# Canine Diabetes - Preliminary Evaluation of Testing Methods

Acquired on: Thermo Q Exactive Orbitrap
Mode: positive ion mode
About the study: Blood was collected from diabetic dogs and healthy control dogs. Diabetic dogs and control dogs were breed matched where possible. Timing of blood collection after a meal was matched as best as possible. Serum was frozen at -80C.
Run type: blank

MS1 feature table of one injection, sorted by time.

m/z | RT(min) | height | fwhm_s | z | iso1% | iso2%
99.0137 | 13.38 | 1.7e5 | 4 | - | - | -
211.2051 | 13.38 | 8.6e4 | 9 | - | - | -
224.9889 | 13.38 | 7.9e4 | 98 | - | - | -
84.0575 | 13.39 | 6.9e4 | 1 | - | - | -
258.2784 | 13.39 | 2.1e5 | 3 | - | - | -
130.5330 | 13.39 | 1.3e5 | 102 | - | - | -
149.0595 | 13.39 | 9.4e4 | 3 | - | - | -
421.2480 | 13.39 | 6.1e4 | 6 | - | - | -
200.2004 | 13.39 | 2.1e5 | 2 | - | - | -
261.4648 | 13.39 | 6.4e4 | 5 | - | - | -
137.0372 | 13.40 | 7.8e4 | 25 | - | - | -
84.0575 | 13.40 | 7.6e4 | 1 | - | - | -
92.0064 | 13.40 | 6.9e4 | 1 | - | - | -
110.9888 | 13.40 | 2.3e5 | 4 | - | - | -
92.5032 | 13.41 | 2.2e5 | 5 | - | - | -
77.9985 | 13.41 | 1.1e5 | 34 | - | - | -
92.0060 | 13.41 | 7.0e4 | 3 | - | - | -
102.0622 | 13.41 | 6.0e4 | 4 | - | - | -
91.0084 | 13.42 | 3.0e5 | 5 | - | - | -
110.9902 | 13.42 | 2.3e5 | 2 | - | - | -
153.9930 | 13.42 | 1.0e5 | 109 | - | - | -
111.9871 | 13.42 | 8.8e4 | 5 | - | - | -
247.2260 | 13.42 | 7.8e4 | 5 | - | - | -
88.5089 | 13.43 | 1.0e5 | 3 | - | - | -
115.9640 | 13.43 | 9.5e4 | 82 | - | - | -
101.5087 | 13.43 | 1.4e5 | 91 | - | - | -
183.9878 | 13.43 | 6.5e4 | 5 | - | - | -
396.3310 | 13.43 | 2.3e5 | 3 | 1 | 25 | -
423.7687 | 13.43 | 1.3e5 | 56 | - | - | -
522.3546 | 13.43 | 8.7e4 | 4 | 1 | 36 | -
401.2867 | 13.43 | 7.7e4 | 3 | - | - | -
92.5031 | 13.44 | 2.2e5 | 3 | - | - | -
202.5088 | 13.44 | 1.5e5 | 63 | - | - | -
102.0094 | 13.45 | 7.2e4 | 10 | - | - | -
269.2084 | 13.46 | 1.2e5 | 5 | - | - | -
394.3281 | 13.46 | 1.0e5 | 3 | 1 | 27 | -
111.1426 | 13.46 | 7.5e4 | 2 | - | - | -
372.3461 | 13.46 | 9.1e4 | 2 | - | - | -
99.0137 | 13.47 | 1.7e5 | 17 | - | - | -
90.0085 | 13.47 | 9.1e4 | 11 | - | - | -
70.9910 | 13.47 | 1.3e5 | 3 | - | - | -
102.0655 | 13.47 | 7.8e4 | 1 | - | - | -
84.0576 | 13.48 | 8.1e4 | 6 | - | - | -
92.0061 | 13.48 | 7.4e4 | 3 | - | - | -
178.9903 | 13.49 | 8.0e4 | 63 | - | - | -
355.2236 | 13.49 | 1.1e5 | 2 | - | - | -
78.9987 | 13.50 | 1.1e5 | 43 | - | - | -
211.1687 | 13.50 | 9.8e4 | 12 | - | - | -
92.0062 | 13.50 | 7.3e4 | 1 | - | - | -
110.9883 | 13.50 | 2.5e5 | 9 | - | - | -
249.1840 | 13.50 | 1.1e5 | 2 | - | - | -
92.0061 | 13.51 | 7.3e4 | 1 | - | - | -
97.5144 | 13.52 | 1.9e5 | 31 | - | - | -
111.1421 | 13.52 | 9.7e4 | 3 | - | - | -
110.9902 | 13.53 | 2.6e5 | 4 | - | - | -
88.5088 | 13.53 | 1.0e5 | 4 | - | - | -
119.0254 | 13.53 | 1.6e5 | 127 | - | - | -
110.8968 | 13.53 | 7.5e4 | 4 | - | - | -
149.0230 | 13.54 | 4.4e5 | 2 | 1 | 10 | -
125.5294 | 13.54 | 1.8e5 | 89 | - | - | -
496.3390 | 13.54 | 8.0e4 | 5 | - | - | -
167.0334 | 13.54 | 3.6e5 | 2 | 1 | 10 | -
158.9858 | 13.54 | 1.4e5 | 154 | - | - | -
112.0503 | 13.54 | 9.4e4 | 5 | - | - | -
93.5030 | 13.54 | 8.5e4 | 10 | - | - | -
84.0576 | 13.54 | 8.3e4 | 3 | - | - | -
110.8997 | 13.54 | 6.9e4 | 4 | - | - | -
165.9826 | 13.54 | 6.5e4 | 5 | - | - | -
167.9982 | 13.54 | 1.8e5 | 109 | - | - | -
282.2782 | 13.54 | 1.6e5 | 2 | 1 | 20 | -
104.1068 | 13.54 | 1.1e5 | 3 | - | - | -
322.2712 | 13.54 | 1.0e5 | 2 | - | - | -
300.2889 | 13.54 | 1.0e5 | 2 | - | - | -
336.3097 | 13.55 | 1.0e5 | 2 | - | - | -
113.5180 | 13.55 | 4.2e5 | 270 | - | - | -
91.0083 | 13.55 | 2.4e5 | 2 | - | - | -
70.9910 | 13.55 | 1.4e5 | 5 | - | - | -
197.1896 | 13.55 | 8.7e4 | 5 | - | - | -
103.0864 | 13.56 | 1.2e5 | 1 | - | - | -
196.9934 | 13.56 | 1.0e5 | 42 | - | - | -
225.1481 | 13.56 | 9.3e4 | 3 | - | - | -
77.5001 | 13.56 | 6.8e4 | 3 | - | - | -
337.1037 | 13.56 | 2.0e5 | 2 | - | - | -
149.0594 | 13.56 | 1.3e5 | 2 | - | - | -
92.0062 | 13.57 | 9.1e4 | 3 | - | - | -
102.0657 | 13.57 | 7.7e4 | 7 | - | - | -
229.1429 | 13.57 | 7.9e4 | 3 | - | - | -
366.3215 | 13.57 | 6.3e4 | 5 | - | - | -
196.4934 | 13.58 | 1.1e5 | 83 | - | - | -
84.0576 | 13.58 | 7.6e4 | 2 | - | - | -
197.1532 | 13.58 | 6.6e4 | 4 | - | - | -
419.2489 | 13.59 | 1.2e5 | 74 | - | - | -
97.0760 | 13.59 | 2.9e5 | 121 | - | - | -
181.1583 | 13.59 | 1.3e5 | 3 | - | - | -
499.3134 | 13.59 | 1.3e5 | 2 | 1 | 28 | -
269.1146 | 13.59 | 1.0e5 | 2 | 2 | 35 | -
92.0063 | 13.59 | 9.3e4 | 1 | - | - | -
111.1416 | 13.59 | 7.8e4 | 1 | - | - | -
819.4742 | 13.59 | 7.1e4 | 1 | - | - | -
239.6151 | 13.59 | 6.6e4 | 2 | - | - | -
